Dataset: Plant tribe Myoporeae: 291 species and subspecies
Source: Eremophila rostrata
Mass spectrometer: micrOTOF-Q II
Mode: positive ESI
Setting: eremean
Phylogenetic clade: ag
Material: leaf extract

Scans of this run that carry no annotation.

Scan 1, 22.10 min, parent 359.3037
[
67.052 275
71.085 1000
81.069 458
83.086 378
85.100 832
95.085 833
97.103 348
109.102 336
267.263 242
341.295 215
]

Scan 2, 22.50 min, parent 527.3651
[
83.049 63
95.083 46
214.070 40
229.151 53
249.148 1000
250.156 159
261.215 104
]

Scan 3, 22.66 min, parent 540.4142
[
83.046 70
209.112 132
211.103 52
212.095 65
239.240 57
240.251 58
249.147 1000
250.144 116
336.230 57
479.404 61
]

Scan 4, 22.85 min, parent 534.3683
[
121.104 55
215.104 46
239.239 71
243.114 91
261.114 239
279.121 1000
280.129 125
437.886 47
517.348 64
518.360 61
]

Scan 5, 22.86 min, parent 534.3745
[
165.090 112
215.111 52
243.108 64
261.115 195
279.123 1000
280.128 216
280.170 96
281.133 74
517.341 112
518.367 43
]

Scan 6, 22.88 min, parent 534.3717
[
71.087 32
161.125 30
239.236 55
261.109 120
261.195 31
279.122 1000
280.122 263
281.138 54
517.341 40
518.345 51
]

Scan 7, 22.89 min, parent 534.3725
[
165.091 102
215.113 48
239.234 73
243.100 46
261.113 150
279.122 1000
280.127 123
281.131 83
517.326 68
517.405 55
]

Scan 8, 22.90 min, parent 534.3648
[
165.100 35
215.105 37
239.239 67
243.100 39
261.106 104
263.126 50
279.120 1000
280.126 226
281.133 101
517.338 66
]

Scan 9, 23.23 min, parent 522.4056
[
83.047 138
167.101 102
171.109 70
189.114 71
191.098 75
213.124 104
231.138 345
239.232 155
249.148 1000
250.155 99
]

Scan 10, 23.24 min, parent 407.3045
[
107.084 189
121.065 108
123.126 53
133.099 225
135.113 159
151.105 68
161.097 168
179.106 1000
180.109 142
197.115 47
]

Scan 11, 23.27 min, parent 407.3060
[
93.069 143
107.085 257
109.062 58
121.067 57
133.099 333
135.121 107
161.098 191
179.107 1000
179.179 62
180.111 124
]

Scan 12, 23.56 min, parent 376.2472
[
292.196 567
293.191 525
293.289 329
302.184 1000
]
